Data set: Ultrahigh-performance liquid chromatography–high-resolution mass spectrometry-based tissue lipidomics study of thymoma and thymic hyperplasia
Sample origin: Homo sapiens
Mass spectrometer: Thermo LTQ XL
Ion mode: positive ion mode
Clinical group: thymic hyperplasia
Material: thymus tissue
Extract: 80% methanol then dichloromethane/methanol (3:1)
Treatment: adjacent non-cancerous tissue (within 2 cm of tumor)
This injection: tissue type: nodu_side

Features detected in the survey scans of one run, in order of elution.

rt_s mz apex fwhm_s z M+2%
842 790.651 4.1e3 23 1 -
843 1134.784 3.8e4 9 1 20
843 1151.811 1.5e4 8 1 -
843 643.524 1.5e4 10 1 -
843 752.637 1.1e4 18 1 -
843 764.637 5.4e3 40 1 29
843 359.370 5.4e3 45 - -
844 634.612 6.4e4 8 1 5
844 464.371 4.7e3 46 - -
845 827.668 5.5e3 13 - -
845 694.595 4.9e3 15 1 -
845 273.493 4.3e3 10 - -
845 331.339 4.0e3 51 - -
846 358.367 3.1e4 48 - -
846 544.455 1.9e4 45 - -
846 531.348 6.3e3 131 - -
846 470.418 4.9e3 27 - -
847 760.583 1.1e4 10 1 -
847 828.689 1.0e4 10 1 -
847 798.597 5.4e3 13 - -
848 623.643 2.7e4 8 1 -
848 1153.824 4.0e3 12 1 -
849 516.424 1.8e4 33 - -
849 572.486 1.0e4 26 - -
849 112.075 5.3e3 35 - -
849 948.783 4.2e3 29 - -
850 1108.769 4.8e4 8 1 15
850 692.617 2.0e4 8 1 -
850 1125.795 1.0e4 8 1 28
850 789.617 6.1e3 18 - -
850 720.611 5.8e3 11 1 -
851 664.585 2.3e4 8 1 -
851 956.788 1.1e4 6 1 28
851 800.651 1.1e4 13 1 -
851 802.673 5.6e3 9 1 -
851 416.371 5.6e3 17 - -
851 600.517 4.2e3 28 - -
852 1146.323 8.2e3 5 1 82
852 930.773 6.2e3 14 - -
852 640.575 6.2e3 6 - -
852 488.392 5.1e3 43 - -
852 929.761 4.4e3 16 - -
852 973.789 4.0e3 11 - -
854 716.638 1.9e4 8 1 -
854 630.617 4.6e3 11 - -
855 852.680 1.3e4 11 1 -
855 191.085 4.5e3 9 - -
856 951.631 8.8e3 7 1 -
856 1017.624 6.7e3 12 1 -
856 974.796 4.9e3 15 - -
856 775.667 4.8e3 5 - -
857 883.645 6.9e4 9 1 13
857 835.662 5.2e4 8 1 11
857 814.739 1.3e4 12 1 -
857 814.631 1.2e4 7 - -
857 814.756 1.1e4 5 1 -
857 815.666 1.0e4 9 - -
857 688.607 9.5e3 8 1 -
857 203.549 5.9e3 7 - -
857 813.401 4.6e3 7 2 -
857 813.301 4.6e3 7 - -
857 855.650 4.3e3 11 - -
857 931.775 4.2e3 15 - -
857 814.850 4.0e3 8 - -
857 813.383 3.8e3 8 - -
857 816.388 3.7e3 8 - -
857 813.337 3.7e3 5 - -
858 972.731 2.9e4 8 1 18
858 825.659 1.9e4 7 2 -
858 203.423 1.4e4 13 2 -
858 814.804 7.6e3 8 - -
858 813.444 7.4e3 5 - -
858 203.674 6.8e3 14 - -
858 813.917 6.7e3 5 1 59
858 813.392 5.2e3 6 2 -
858 780.633 4.5e3 25 - -
858 813.355 4.4e3 7 2 -
858 813.988 4.2e3 7 - -
858 198.697 4.1e3 15 - -
858 146.165 3.9e3 26 - -
859 732.589 2.2e4 7 1 -
859 704.580 1.5e4 9 1 -
859 196.810 1.1e4 16 - -
859 892.675 9.3e3 9 1 -
859 814.815 8.6e3 6 1 -
859 851.637 7.9e3 7 - -
859 794.757 5.6e3 22 - -
859 813.936 3.8e3 9 - -
860 813.619 1.7e4 13 1 -
860 732.611 1.6e4 8 1 -
860 813.159 1.2e4 11 - -
861 813.757 2.1e4 11 1 -
861 813.633 1.8e4 7 1 -
861 198.691 8.0e3 17 - -
861 200.132 4.6e3 9 - -
861 789.625 4.3e3 10 - -
861 818.667 4.0e3 10 - -
862 788.650 4.1e4 10 - -
862 758.629 3.3e4 7 1 15
862 594.580 3.0e4 9 1 -
862 788.703 2.5e4 8 1 -
862 730.596 2.4e4 7 1 -
862 788.631 2.0e4 10 1 -
862 842.659 1.8e4 12 1 -
862 788.711 1.7e4 6 1 -
862 788.745 1.2e4 7 - -
862 799.646 1.0e4 6 2 -
862 197.170 6.4e3 9 - -
862 787.458 4.4e3 6 3 -
863 632.633 6.5e4 8 1 6
863 647.457 6.3e4 8 1 10
863 857.629 4.6e4 10 1 16
863 812.655 1.5e4 8 - -
863 196.920 1.2e4 10 - -
863 826.675 9.7e3 11 1 -
863 273.493 9.0e3 8 - -
863 639.637 7.0e3 11 - -
863 991.609 6.6e3 10 1 -
863 788.765 5.3e3 8 - -
863 787.908 4.9e3 6 - -
863 617.914 4.8e3 6 - -
863 629.602 4.6e3 8 - -
863 825.621 3.9e3 8 - -
863 691.670 5.2e4 8 1 10
863 809.648 3.5e4 9 1 9
863 946.716 3.4e4 7 1 17
863 196.813 1.2e4 9 - -
863 866.660 6.8e3 7 1 -
863 925.616 5.9e3 13 - -
863 198.682 5.0e3 10 - -
863 788.828 4.7e3 5 - -
863 787.386 3.7e3 4 2 -
864 787.700 4.2e4 9 - -
864 787.643 3.9e4 12 1 14
864 787.526 5.9e3 9 1 -
864 819.692 5.4e3 10 - -
864 815.654 4.4e3 8 - -
865 602.584 7.5e3 9 1 -
865 800.659 7.3e3 7 1 -
865 784.648 4.0e3 7 - -
866 665.654 5.3e4 7 1 9
866 813.801 7.1e3 6 - -
866 813.582 5.1e3 6 - -
866 521.539 4.9e3 8 - -
866 659.519 4.5e3 16 - -
867 896.709 1.5e4 7 1 -
868 924.741 3.5e4 6 1 17
868 504.512 3.0e4 8 1 -
868 609.627 1.3e4 10 1 -
868 868.676 1.1e4 11 1 -
868 240.268 8.6e3 8 - -
869 813.729 1.3e4 4 - -
869 266.284 7.1e3 9 - -
869 632.607 6.3e3 18 - -
870 622.612 4.8e4 7 1 -
870 698.253 3.2e4 11 1 25
870 635.643 1.4e4 22 1 -
870 198.688 5.7e3 15 - -
871 530.527 1.8e4 16 1 -
871 196.816 9.7e3 7 - -
871 494.564 6.4e3 37 - -
871 626.569 5.3e3 10 - -
871 470.419 5.3e3 14 - -
871 658.622 5.2e3 44 - -
872 736.645 8.6e3 4 - -
872 737.647 6.9e3 6 - -
872 850.629 4.4e3 6 - -
872 753.641 4.1e3 27 - -
873 810.680 4.9e4 8 1 12
873 685.535 1.8e4 7 1 -
873 701.509 8.9e3 6 1 -
873 701.252 3.8e3 10 - -
875 777.779 4.8e4 8 1 9
875 800.614 3.7e4 8 1 10
875 829.704 8.3e3 21 - -
876 824.612 1.4e4 7 1 -
876 708.650 9.8e3 7 1 -
876 711.549 7.0e3 9 1 -
876 141.138 5.8e3 50 - -
877 660.638 2.0e4 29 - -
877 1122.783 1.5e4 6 1 -
877 762.660 4.9e3 6 1 -
877 1139.811 3.8e3 5 - -
877 634.622 3.7e3 13 - -
878 522.595 1.7e4 28 1 -
878 768.669 8.2e3 18 - -
878 752.637 5.9e3 34 - -
878 726.621 5.1e3 22 1 -
878 885.659 4.3e3 6 - -
878 832.699 4.2e3 15 - -
878 924.785 4.1e3 13 - -
878 727.524 4.0e3 8 - -
879 766.653 1.3e4 15 1 -
879 754.652 1.2e4 7 1 -
879 946.767 4.7e3 35 1 -
879 642.565 4.0e3 22 - -
880 760.643 5.8e4 9 1 9
880 732.612 2.6e4 10 1 -
880 803.794 1.9e4 19 1 -
880 778.654 4.9e3 23 1 -
880 952.813 4.4e3 11 - -
880 894.692 3.9e3 16 - -
881 780.669 6.8e3 53 - -
881 878.741 5.3e3 58 - -
881 312.016 4.6e3 40 - -
881 832.335 3.9e3 6 - -
882 794.685 3.2e4 10 1 10
882 833.219 2.6e4 5 - -
882 883.248 1.6e4 7 1 57
882 572.486 1.2e4 26 1 -
882 792.669 1.1e4 14 1 -
882 532.542 9.8e3 13 1 -
882 907.776 8.1e3 9 - -
882 872.632 6.8e3 17 1 -
882 929.760 4.1e3 40 - -
882 954.772 4.0e3 21 - -
883 833.269 1.9e4 8 1 50
883 888.298 1.3e4 5 1 58
883 208.063 6.2e3 6 - -
883 815.681 5.7e3 17 - -
883 873.263 5.1e3 6 1 -
883 208.313 4.8e3 6 - -
883 834.353 4.1e3 4 - -
883 208.562 3.7e3 6 - -
884 820.700 2.1e4 12 1 -
884 972.783 4.5e3 36 1 -
884 719.599 4.2e3 31 - -
884 922.767 4.0e3 15 - -
885 661.641 1.1e4 24 - -
885 960.729 9.4e3 7 1 -
885 740.637 5.3e3 24 - -
885 978.830 4.3e3 11 1 -
885 268.300 4.0e3 10 - -
885 914.771 3.7e3 9 - -
886 932.789 3.7e4 9 1 17
886 904.756 2.0e4 18 1 -
886 930.772 1.8e4 23 1 -
886 810.717 4.8e3 12 - -
887 878.697 6.2e4 7 1 14
887 846.619 6.1e4 12 1 10
887 958.804 3.0e4 8 1 21
887 550.626 1.5e4 30 1 -
887 823.664 1.4e4 7 1 -
887 608.595 1.0e4 6 1 -
887 1025.823 6.4e3 8 1 -
887 950.798 6.0e3 16 - -
887 118.122 4.5e3 37 - -
887 200.423 3.9e3 6 - -
887 859.719 3.8e3 33 - -
888 833.707 3.1e4 7 1 -
888 871.644 2.5e4 8 1 -
888 910.745 9.8e3 25 1 -
888 718.595 8.0e3 28 - -
888 904.712 5.3e3 15 1 -
888 670.596 3.9e3 33 - -
889 679.669 2.4e4 7 1 -
889 696.611 2.3e4 6 1 -
889 620.632 1.9e4 7 1 -
889 668.580 1.3e4 8 1 -
889 776.650 8.8e3 8 1 -
889 975.803 6.2e3 14 1 -
889 812.694 4.2e3 13 - -
889 644.635 3.7e3 28 - -
890 694.596 1.1e4 10 1 -
890 619.525 8.6e3 9 1 -
890 710.516 6.4e3 26 - -
890 829.686 6.2e3 14 - -
890 948.783 5.6e3 27 1 -
890 784.643 5.0e3 15 - -
890 663.452 4.2e3 28 - -
890 812.674 4.1e3 19 - -
890 191.085 3.8e3 44 - -
891 722.627 2.4e4 10 1 -
891 852.680 1.5e4 7 1 -
891 790.630 4.6e3 11 - -
891 198.683 4.2e3 23 - -
892 666.601 2.7e4 7 1 -
892 598.575 2.0e4 48 - -
892 694.632 1.2e4 7 1 -
892 832.698 7.5e3 13 - -
892 936.761 6.3e3 17 1 -
892 673.537 5.4e3 32 - -
892 667.506 5.3e3 9 - -
892 167.012 4.7e3 13 - -
892 616.600 4.6e3 6 - -
892 846.714 4.6e3 19 - -
892 272.937 3.7e3 24 - -
893 680.478 2.9e4 18 1 12
893 636.627 1.8e4 8 1 -
893 597.599 9.5e3 18 - -
893 736.540 5.5e3 37 - -
893 824.694 5.3e3 11 1 -
893 974.798 5.2e3 20 - -
893 876.724 4.8e3 20 - -
893 850.710 4.2e3 18 1 -
893 569.568 4.2e3 50 - -
893 908.732 4.0e3 16 - -
893 758.603 3.8e3 8 - -
893 791.793 3.7e3 7 - -
894 250.956 4.8e4 40 - -
894 643.632 8.3e3 47 - -
894 831.691 7.3e3 9 - -
895 677.690 4.4e4 6 1 7
895 854.696 3.2e4 9 1 23
895 662.642 1.3e4 7 1 -
895 830.685 5.1e3 11 - -
895 194.060 4.9e3 94 - -
895 1158.782 4.7e3 6 1 -
895 668.652 4.2e3 28 - -
895 331.339 3.9e3 32 - -
895 997.306 3.8e3 6 1 -
896 1153.826 2.2e4 5 1 16
896 530.345 1.4e4 36 - -
896 786.658 1.1e4 8 - -
896 884.730 7.8e3 44 1 -
896 1001.822 7.5e3 11 1 -
896 758.625 6.8e3 8 1 -
896 600.517 6.7e3 24 1 -
896 902.741 5.8e3 22 1 -
896 640.621 5.8e3 22 - -
896 788.614 5.6e3 15 - -
896 1160.758 5.1e3 6 1 -
896 1181.858 4.9e3 5 - -
896 624.234 4.1e3 29 - -
897 798.680 2.3e4 6 1 -
897 828.681 9.7e3 6 - -
897 830.703 8.9e3 4 - -
897 861.734 8.4e3 40 - -
897 781.672 3.7e3 59 - -
898 651.674 5.7e4 6 1 5
898 324.216 4.7e4 27 - -
898 956.788 1.0e4 12 1 -
898 716.637 6.6e3 12 1 -
898 518.454 4.7e3 35 - -
899 744.668 8.4e3 8 1 -
899 920.707 8.3e3 7 1 -
899 928.757 4.8e3 32 - -
899 464.371 3.8e3 29 - -
900 912.762 3.5e4 11 1 -
900 960.818 2.2e4 20 - -
900 100.111 1.2e4 19 - -
900 568.564 1.0e4 28 - -
900 776.267 4.9e3 12 - -
900 782.685 4.9e3 10 - -
901 940.793 4.4e4 8 - -
901 818.660 9.2e3 7 1 -
901 800.302 5.5e3 7 1 -
901 173.201 3.7e3 6 - -
902 974.746 2.9e4 7 1 -
902 844.676 2.2e4 10 1 12
902 894.691 1.6e4 7 1 -
902 804.702 9.3e3 7 - -
902 429.160 3.9e3 12 - -
903 816.779 9.5e3 8 - -
904 816.741 1.8e4 9 1 -
904 203.927 1.1e4 8 - -
904 827.675 1.0e4 7 2 -
904 204.178 4.8e3 8 - -
904 853.651 4.8e3 10 - -
904 899.712 4.5e3 7 - -
905 885.660 5.2e4 9 1 12
905 837.678 3.9e4 9 1 13
905 667.670 1.8e4 7 1 -
905 828.689 9.5e3 7 1 -
905 953.646 8.7e3 9 1 -
905 896.707 7.2e3 8 1 -
905 797.687 3.9e3 7 - -
906 815.760 1.6e4 8 1 22
906 815.607 9.3e3 7 - -
906 1019.638 7.5e3 8 - -
906 506.528 6.3e3 7 - -
906 604.601 4.9e3 6 - -
906 695.690 4.8e3 12 - -
906 670.610 3.9e3 9 - -
907 634.648 5.3e4 6 1 -
907 815.740 3.2e4 9 - -
907 687.551 2.4e4 7 1 -
907 906.772 2.0e4 19 1 15
907 703.526 1.1e4 8 1 -
907 779.793 8.7e3 6 1 -
907 729.541 7.3e3 7 1 -
907 815.533 6.4e3 6 - -
907 739.665 5.3e3 7 - -
907 881.760 4.6e3 19 - -
907 177.659 4.4e3 5 - -
908 196.815 1.1e4 19 - -
908 828.644 1.0e4 7 1 -
908 713.566 9.7e3 8 1 -
908 198.688 7.8e3 17 - -
908 936.810 5.4e3 14 - -
908 577.504 4.2e3 5 - -
908 854.661 4.1e3 8 - -
909 268.300 3.1e4 8 - -
909 549.569 1.5e4 10 1 -
909 870.691 1.5e4 10 1 -
909 789.683 9.7e3 4 - -
909 265.195 6.4e3 17 - -
909 764.676 6.4e3 5 - -
909 831.823 4.8e3 11 1 -
909 294.982 3.7e3 16 - -
